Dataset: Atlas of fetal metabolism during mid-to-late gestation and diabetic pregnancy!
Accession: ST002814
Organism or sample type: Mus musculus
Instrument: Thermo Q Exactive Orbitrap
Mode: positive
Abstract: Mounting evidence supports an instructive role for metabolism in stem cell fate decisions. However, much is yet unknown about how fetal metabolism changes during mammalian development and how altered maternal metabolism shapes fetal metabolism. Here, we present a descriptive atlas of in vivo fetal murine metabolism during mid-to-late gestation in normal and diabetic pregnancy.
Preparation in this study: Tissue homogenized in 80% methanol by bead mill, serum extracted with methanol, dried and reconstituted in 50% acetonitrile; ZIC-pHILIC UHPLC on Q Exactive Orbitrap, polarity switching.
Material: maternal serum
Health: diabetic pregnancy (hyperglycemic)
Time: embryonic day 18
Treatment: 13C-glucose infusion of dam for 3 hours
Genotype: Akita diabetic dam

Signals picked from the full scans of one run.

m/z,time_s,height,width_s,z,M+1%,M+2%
814.6657,1013,3.4e4,23,-,-,-
643.7572,1013,3.2e4,17,-,-,-
594.7761,1013,2.9e4,13,-,-,-
760.7380,1013,2.8e4,20,-,-,-
162.9537,1013,2.8e4,20,-,-,-
81.9881,1013,2.6e4,23,-,-,-
858.6943,1013,2.6e4,20,-,-,-
882.6755,1013,2.5e4,17,-,-,-
685.7474,1013,2.2e4,27,-,-,-
678.7047,1013,2.1e4,30,-,-,-
652.7115,1013,1.9e4,13,-,-,-
338.8044,1016,3.0e5,20,-,-,-
606.7503,1016,2.8e5,20,-,-,-
300.8102,1016,2.8e5,20,-,-,-
506.7945,1016,2.8e5,20,-,-,-
338.8304,1016,2.6e5,20,-,-,-
422.8123,1016,2.5e5,20,-,-,-
232.8408,1016,2.5e5,20,-,-,-
528.7764,1016,2.1e5,20,-,-,-
628.7321,1016,2.0e5,20,-,-,-
460.7681,1016,1.8e5,20,-,-,-
238.8747,1016,1.7e5,23,-,-,-
592.7745,1016,1.6e5,23,-,-,-
362.8101,1016,1.6e5,20,-,-,-
140.9170,1016,1.5e5,23,-,-,-
376.7860,1016,1.3e5,17,-,-,-
466.7762,1016,1.3e5,20,-,-,-
522.7683,1016,1.3e5,20,-,-,-
544.7504,1016,1.3e5,17,-,-,-
314.7860,1016,1.2e5,17,-,-,-
278.8285,1016,1.2e5,20,-,-,-
164.8970,1016,1.2e5,23,-,-,-
222.9008,1016,1.2e5,27,-,-,-
608.7486,1016,1.1e5,20,1,28,-
622.7240,1016,1.1e5,17,-,-,-
384.7918,1016,1.1e5,23,-,-,-
398.7681,1016,1.0e5,17,-,-,-
180.8708,1016,1.0e5,23,-,-,-
690.7316,1016,1.0e5,20,-,-,-
728.6876,1016,9.3e4,17,-,-,-
644.7062,1016,8.6e4,17,-,-,-
340.8024,1016,8.4e4,23,-,-,-
508.7924,1016,8.2e4,20,-,-,-
354.7781,1016,8.0e4,17,-,-,-
340.8284,1016,7.5e4,17,-,-,-
424.8104,1016,7.2e4,17,-,-,-
438.7864,1016,7.2e4,20,-,-,-
630.7307,1016,7.0e4,17,-,-,-
300.8488,1016,6.9e4,23,-,-,-
234.8389,1016,6.9e4,17,-,-,-
774.7134,1016,6.6e4,20,-,-,-
462.7657,1016,6.1e4,17,-,-,-
812.6699,1016,6.1e4,17,-,-,-
420.7497,1016,5.8e4,17,-,-,-
530.7750,1016,5.7e4,20,-,-,-
706.7046,1016,5.6e4,17,-,-,-
482.7500,1016,5.4e4,17,-,-,-
144.9357,1016,5.1e4,37,-,-,-
750.6687,1016,4.9e4,17,-,-,-
316.7840,1016,4.9e4,13,-,-,-
524.7664,1016,4.9e4,17,-,-,-
546.7483,1016,4.6e4,13,-,-,-
288.0055,1016,4.6e4,86,-,-,-
692.7307,1016,4.5e4,17,-,-,-
78.9634,1016,4.5e4,40,-,-,-
144.9025,1016,4.3e4,46,-,-,-
624.7222,1016,4.2e4,13,-,-,-
240.8728,1016,4.2e4,13,-,-,-
504.7316,1016,4.0e4,17,-,-,-
200.9228,1016,4.0e4,26,-,-,-
526.7138,1016,3.9e4,17,-,-,-
277.0936,1016,3.8e4,96,-,-,-
406.7736,1016,3.7e4,20,-,-,-
468.7743,1016,3.7e4,17,-,-,-
144.9397,1016,3.6e4,33,-,-,-
834.6502,1016,3.5e4,20,-,-,-
776.7123,1016,3.3e4,13,-,-,-
200.8153,1016,3.1e4,17,-,-,-
302.8081,1016,3.1e4,20,-,-,-
272.0316,1016,2.6e4,63,-,-,-
620.7439,1016,2.4e4,13,-,-,-
490.7558,1016,2.3e4,17,-,-,-
124.0867,1016,1.9e4,162,-,-,-
144.8799,1020,1.8e5,33,-,-,-
160.8459,1020,1.7e5,20,-,-,-
144.9332,1020,1.5e5,37,-,-,-
176.8132,1020,5.8e4,20,-,-,-
176.8828,1020,5.1e4,13,-,-,-
160.8725,1020,4.7e4,17,-,-,-
94.9050,1020,4.6e4,23,-,-,-
730.6860,1020,4.5e4,17,-,-,-
78.9373,1020,4.3e4,37,-,-,-
243.9796,1020,4.3e4,85,-,-,-
176.8672,1020,3.9e4,17,-,-,-
156.9449,1020,3.7e4,115,-,-,-
200.9028,1020,3.5e4,24,-,-,-
162.8437,1020,2.6e4,30,-,-,-
162.9204,1020,2.5e4,30,-,-,-
78.9584,1020,2.4e4,14,-,-,-
240.8853,1023,6.1e4,30,-,-,-
144.9149,1023,4.9e4,33,-,-,-
167.9447,1023,2.4e4,13,-,-,-
112.9797,1027,2.1e5,30,-,-,-
144.9217,1027,1.2e5,20,-,-,-
152.9717,1027,1.0e5,27,-,-,-
160.8805,1027,5.8e4,40,-,-,-
251.0534,1027,3.9e4,103,-,-,-
89.0688,1027,3.7e4,27,-,-,-
170.9436,1027,1.6e4,20,-,-,-
192.9640,1030,3.5e4,37,-,-,-
128.9482,1030,2.4e4,13,-,-,-
640.7475,1030,1.4e4,16,-,-,-
402.8804,1033,3.0e4,20,-,-,-
686.7735,1033,1.9e4,24,-,-,-
648.8180,1033,1.8e4,16,-,-,-
464.8806,1033,1.6e4,13,-,-,-
168.8876,1033,1.5e4,13,-,-,-
932.7112,1033,1.5e4,16,-,-,-
128.9379,1037,2.9e4,20,-,-,-
140.9709,1037,2.7e4,33,-,-,-
627.7840,1037,1.2e4,17,-,-,-
143.9844,1040,1.1e4,27,-,-,-
106.0863,1040,1.0e4,314,-,-,-
257.1482,1043,7.3e3,24,-,-,-
176.9372,1050,7.7e3,38,-,-,-
94.9405,1053,8.7e3,24,-,-,-
176.8827,1053,8.0e3,24,-,-,-
651.7439,1053,7.9e3,27,-,-,-
713.7128,1053,7.7e3,20,-,-,-
834.6527,1053,7.2e3,20,-,-,-
146.9798,1053,6.7e3,228,-,-,-
670.7221,1053,6.4e3,31,-,-,-
252.0476,1057,4.4e4,103,-,-,-
812.6691,1057,1.6e4,38,-,-,-
630.7302,1057,1.4e4,42,-,-,-
750.6693,1057,1.2e4,42,-,-,-
912.6248,1057,9.7e3,35,-,-,-
176.8666,1057,9.3e3,24,-,-,-
157.9790,1057,9.0e3,64,-,-,-
928.5994,1057,8.1e3,28,-,-,-
178.8790,1057,8.0e3,13,-,-,-
720.6979,1057,7.8e3,28,-,-,-
424.8099,1057,7.5e3,42,-,-,-
850.6253,1057,7.4e3,32,-,-,-
530.7744,1057,6.8e3,35,-,-,-
94.9266,1057,6.7e3,13,-,-,-
118.0723,1057,5.5e3,214,-,-,-
522.7682,1060,2.0e4,45,-,-,-
212.0834,1060,1.7e4,45,-,-,-
566.7317,1060,1.2e4,45,-,-,-
706.7050,1060,1.2e4,35,-,-,-
340.8281,1060,1.1e4,42,-,-,-
666.6877,1060,8.8e3,39,-,-,-
234.8389,1060,8.7e3,45,-,-,-
609.7532,1060,7.2e3,31,-,-,-
586.7405,1060,7.2e3,28,-,-,-
806.6601,1060,7.1e3,32,-,-,-
620.7437,1060,6.5e3,28,-,-,-
660.7305,1060,5.9e3,31,-,-,-
95.0606,1060,5.1e3,39,-,-,-
460.7430,1060,5.0e3,32,-,-,-
644.7056,1063,2.4e4,39,1,28,41
828.6441,1063,1.2e4,35,-,-,-
354.7782,1063,1.1e4,46,-,-,-
730.6865,1063,1.1e4,42,-,-,-
790.6866,1063,1.1e4,42,-,-,-
629.7320,1063,8.4e3,32,-,-,-
659.7312,1063,8.1e3,31,-,-,-
316.7838,1063,6.7e3,32,-,-,-
866.5980,1063,6.3e3,25,-,-,-
844.6168,1063,6.0e3,28,-,-,-
914.6257,1063,5.9e3,21,-,-,-
722.6775,1063,5.8e3,14,-,-,-
709.7084,1063,5.7e3,35,-,-,-
594.7258,1063,5.6e3,27,-,-,-
617.7405,1063,5.3e3,28,-,-,-
460.7679,1067,2.9e4,45,-,-,-
462.7658,1067,1.1e4,42,-,-,-
482.7500,1067,9.5e3,46,-,-,-
766.6429,1067,9.1e3,35,-,-,-
582.7050,1067,8.0e3,32,-,-,-
378.7837,1067,7.9e3,39,-,-,-
290.0034,1067,7.1e3,42,-,-,-
508.7924,1067,7.0e3,52,-,-,-
717.6956,1067,6.8e3,14,-,-,-
667.7180,1067,6.7e3,21,-,-,-
212.0798,1067,6.4e3,28,-,-,-
668.7174,1067,6.3e3,18,-,-,-
622.7237,1071,2.4e4,39,-,-,-
376.7860,1071,2.3e4,42,-,-,-
314.7859,1071,1.8e4,42,-,-,-
744.6607,1071,1.7e4,32,-,-,-
438.7861,1071,1.3e4,42,-,-,-
660.6790,1071,1.3e4,32,-,-,-
624.7223,1071,1.2e4,39,1,61,-
420.7498,1071,9.1e3,42,-,-,-
476.7419,1071,8.8e3,35,-,-,-
560.7237,1071,8.7e3,35,-,-,-
524.7659,1071,8.0e3,35,-,-,-
504.7318,1071,7.8e3,42,-,-,-
400.7660,1071,7.2e3,32,-,-,-
546.7480,1071,7.0e3,35,-,-,-
746.6594,1071,6.9e3,32,-,-,-
662.6774,1071,6.8e3,25,-,-,-
538.7422,1071,6.5e3,25,-,-,-
760.6341,1071,6.0e3,18,-,-,-
552.7350,1071,4.5e3,18,-,-,-
638.6966,1074,6.7e3,21,-,-,-
186.1232,1074,3.9e3,22,-,-,-
402.7809,1078,5.2e3,22,-,-,-
119.0854,1078,3.9e3,25,-,-,-
74.0969,1081,2.9e4,541,-,-,-
254.8639,1081,1.3e4,40,-,-,-
360.8274,1081,8.0e3,36,-,-,-
336.8091,1081,7.1e3,22,-,-,-
117.1386,1081,5.1e3,111,-,-,-
253.1790,1081,4.2e3,25,-,-,-
426.7989,1085,4.7e3,18,-,-,-
212.1737,1089,1.9e4,29,-,-,-
172.9188,1089,1.9e4,67,-,-,-
320.8353,1089,1.4e4,40,-,-,-
304.8614,1089,9.2e3,39,-,-,-
216.9085,1089,7.5e3,57,-,-,-
151.0861,1089,4.3e3,93,-,-,-
238.8902,1092,2.8e4,39,-,-,-
516.8411,1092,9.8e3,36,-,-,-
282.8795,1092,7.6e3,40,-,-,-
277.1978,1092,7.4e3,277,-,-,-
344.8531,1092,6.8e3,36,-,-,-
356.8544,1092,6.6e3,39,-,-,-
332.8407,1092,6.2e3,22,-,-,-
212.8512,1092,6.1e3,25,-,-,-
274.8247,1092,4.9e3,14,-,-,-
294.8847,1092,4.7e3,22,-,-,-
308.8547,1092,4.7e3,29,-,-,-
386.8070,1092,4.5e3,14,-,-,-
116.1069,1092,3.9e3,50,-,-,-
200.9346,1096,1.2e4,88,-,-,-
166.1068,1096,1.1e4,372,-,-,-
266.9059,1096,1.1e4,47,-,-,-
500.8673,1096,9.1e3,50,-,-,-
212.9110,1096,6.7e3,47,-,-,-
398.8142,1096,6.1e3,29,-,-,-
338.8487,1096,5.7e3,29,-,-,-
371.9876,1096,5.5e3,25,-,-,-
238.1789,1096,5.5e3,211,-,-,-
258.8514,1096,5.5e3,21,-,-,-
250.8957,1096,5.5e3,14,-,-,-
410.8160,1096,5.2e3,18,-,-,-
236.8695,1096,4.7e3,21,-,-,-
360.8560,1096,3.8e3,14,-,-,-
316.8671,1099,1.1e4,32,-,-,-
196.9373,1099,8.0e3,54,-,-,-
218.8590,1099,5.9e3,21,-,-,-
476.7923,1099,5.5e3,32,-,-,-
351.1299,1099,5.2e3,57,-,-,-
492.7663,1099,4.9e3,14,-,-,-
212.1752,1103,3.3e4,65,-,-,-
196.8772,1103,1.8e4,40,-,-,-
394.8442,1103,1.6e4,43,-,-,-
174.8954,1103,9.8e3,39,-,-,-
300.8935,1103,7.9e3,46,-,-,-
356.0135,1103,7.3e3,47,-,-,-
118.1201,1103,6.3e3,249,-,-,-
182.9484,1103,5.0e3,43,-,-,-
456.8093,1103,4.4e3,25,-,-,-
234.8329,1103,4.1e3,22,-,-,-
142.0261,1107,2.5e4,65,-,-,-
312.8987,1107,1.7e4,61,-,-,-
211.9563,1107,1.5e4,54,-,-,-
234.9219,1107,1.5e4,50,-,-,-
218.0416,1107,1.5e4,65,-,-,-
454.8110,1107,1.1e4,47,-,-,-
235.9559,1107,1.0e4,65,-,-,-
228.1950,1107,9.0e3,167,-,-,-
212.9400,1107,8.4e3,54,-,-,-
372.8613,1107,6.7e3,32,-,-,-
344.8822,1107,6.3e3,36,-,-,-
374.8905,1107,5.7e3,32,-,-,-
382.8398,1107,5.1e3,36,-,-,-
242.8773,1107,4.9e3,32,-,-,-
377.9955,1107,4.5e3,18,-,-,-
316.8821,1107,3.9e3,21,-,-,-
180.9033,1110,2.2e4,54,-,-,-
290.9167,1110,1.1e4,72,-,-,-
278.9110,1110,9.6e3,50,-,-,-
460.8179,1110,5.1e3,39,-,-,-
556.8027,1110,4.4e3,18,-,-,-
175.9691,1110,3.8e3,36,-,-,-
356.8880,1114,1.7e4,68,-,-,-
322.9013,1114,7.1e3,79,-,-,-
312.0241,1114,6.1e3,32,-,-,-
152.9717,1114,6.0e3,43,-,-,-
210.0711,1114,4.7e3,57,-,-,-
316.8955,1114,4.7e3,32,-,-,-
406.8494,1114,4.3e3,29,-,-,-
211.0668,1114,4.0e3,40,-,-,-
158.9215,1117,2.1e4,54,-,-,-
289.9327,1117,2.0e4,97,-,-,-
378.8722,1117,1.6e4,276,-,-,-
220.8955,1117,6.2e3,57,-,-,-
391.9095,1117,4.5e3,50,-,-,-
478.8285,1117,4.2e3,43,-,-,-
315.1481,1117,3.9e3,47,-,-,-
367.9097,1121,1.3e4,244,-,-,-
212.0729,1121,7.7e3,68,-,-,-
313.9324,1121,6.3e3,251,-,-,-
219.0259,1121,5.6e3,43,-,-,-
540.8291,1121,5.1e3,79,-,-,-
236.8980,1121,4.0e3,28,-,-,-
221.0731,1121,3.8e3,54,-,-,-
416.8539,1121,3.7e3,25,-,-,-
434.8651,1124,1.9e4,122,-,-,-
394.8727,1124,7.1e3,82,-,-,-
544.8013,1124,5.7e3,79,-,-,-
538.7946,1124,4.9e3,65,-,-,-
438.8375,1128,1.9e4,248,-,-,-
390.8754,1128,1.8e4,122,-,-,-
274.9350,1128,9.2e3,143,-,-,-
134.0806,1128,5.2e3,233,-,-,-
318.8993,1128,5.2e3,82,-,-,-
400.8542,1128,4.0e3,36,-,-,-
226.1586,1128,3.4e3,43,-,-,-
175.1183,1132,1.8e4,221,-,-,-
274.9092,1132,5.8e3,111,-,-,-
528.8267,1132,4.9e3,39,-,-,-
187.1071,1132,4.2e3,40,-,-,-
362.0214,1135,5.1e3,54,-,-,-
328.9085,1135,4.8e3,157,-,-,-
186.9112,1139,6.6e3,210,-,-,-
296.9167,1142,1.2e4,125,-,-,-
262.9369,1142,1.0e4,258,-,-,-
284.9191,1142,5.4e3,248,-,-,-
95.0606,1142,4.8e3,161,-,-,-
380.8966,1142,4.8e3,209,-,-,-
128.9532,1146,1.6e5,286,-,-,-
168.9454,1146,8.1e4,245,-,-,-
422.8622,1146,1.8e4,265,-,-,-
524.8550,1146,7.0e3,244,-,-,-
148.0962,1146,5.9e3,311,-,-,-
118.0522,1146,5.5e3,132,-,-,-
300.2002,1146,5.1e3,188,-,-,-
141.0653,1146,4.5e3,168,-,-,-
266.9135,1146,4.3e3,72,-,-,-
161.0918,1146,3.8e3,25,-,-,-
140.9710,1150,3.7e4,262,-,-,-
244.9321,1150,4.9e3,185,-,-,-
212.1267,1153,3.2e4,118,-,-,-
234.9168,1153,2.0e4,161,-,-,-
250.9322,1153,7.0e3,252,-,-,-
405.1976,1153,4.8e3,167,-,-,-
235.1164,1153,4.7e3,266,-,-,-
439.8371,1153,4.3e3,46,-,-,-
143.0391,1157,1.6e5,338,1,5,-
142.9476,1157,4.0e4,268,-,-,-
212.1298,1157,2.9e4,89,-,-,-
218.9478,1157,2.9e4,254,-,-,-
362.8961,1157,1.7e4,251,-,-,-
406.8856,1157,1.2e4,254,-,-,-
184.9607,1157,1.1e4,262,-,-,-
306.9270,1157,9.1e3,255,-,-,-
440.8730,1157,8.3e3,243,-,-,-
278.9267,1157,8.1e3,244,-,-,-
462.8551,1157,6.9e3,220,-,-,-
552.8335,1157,6.3e3,244,-,-,-
522.8208,1157,5.5e3,247,-,-,-
187.0955,1157,4.7e3,97,-,-,-
355.9078,1157,4.6e3,111,-,-,-
360.8632,1157,4.1e3,72,-,-,-
180.9634,1160,7.2e3,262,-,-,-
338.8930,1160,5.9e3,223,-,-,-
139.0749,1160,3.6e3,29,-,-,-
212.0116,1164,3.5e4,54,-,-,-
236.9973,1164,5.0e3,233,-,-,-
212.0700,1171,6.7e3,36,-,-,-
284.2933,1171,4.1e3,25,-,-,-
340.9142,1175,3.0e4,258,-,-,-
164.9295,1175,2.6e4,272,-,-,-
202.0679,1175,2.1e4,250,-,-,-
206.9428,1175,1.1e4,265,-,-,-
354.0341,1175,5.4e3,226,-,-,-
91.0539,1175,4.4e3,115,-,-,-
215.1569,1175,4.2e3,86,-,-,-
220.9243,1178,1.1e4,268,-,-,-
458.8836,1178,9.5e3,243,-,-,-
316.9897,1178,8.6e3,240,-,-,-
454.8667,1178,7.8e3,233,-,-,-
212.1386,1178,7.2e3,36,-,-,-
476.8499,1178,5.2e3,216,-,-,-
242.9060,1178,5.2e3,157,-,-,-
445.1623,1178,4.0e3,29,-,-,-
206.1017,1178,3.6e3,57,-,-,-
212.1777,1182,3.0e4,61,-,-,-
280.8976,1182,4.6e3,205,-,-,-
133.0968,1185,6.2e3,244,-,-,-
142.9382,1185,3.9e3,54,-,-,-
391.9573,1189,4.1e3,43,-,-,-
197.1527,1189,3.7e3,15,-,-,-
418.8912,1193,4.5e4,264,-,-,-
296.9247,1193,4.0e4,258,-,-,-
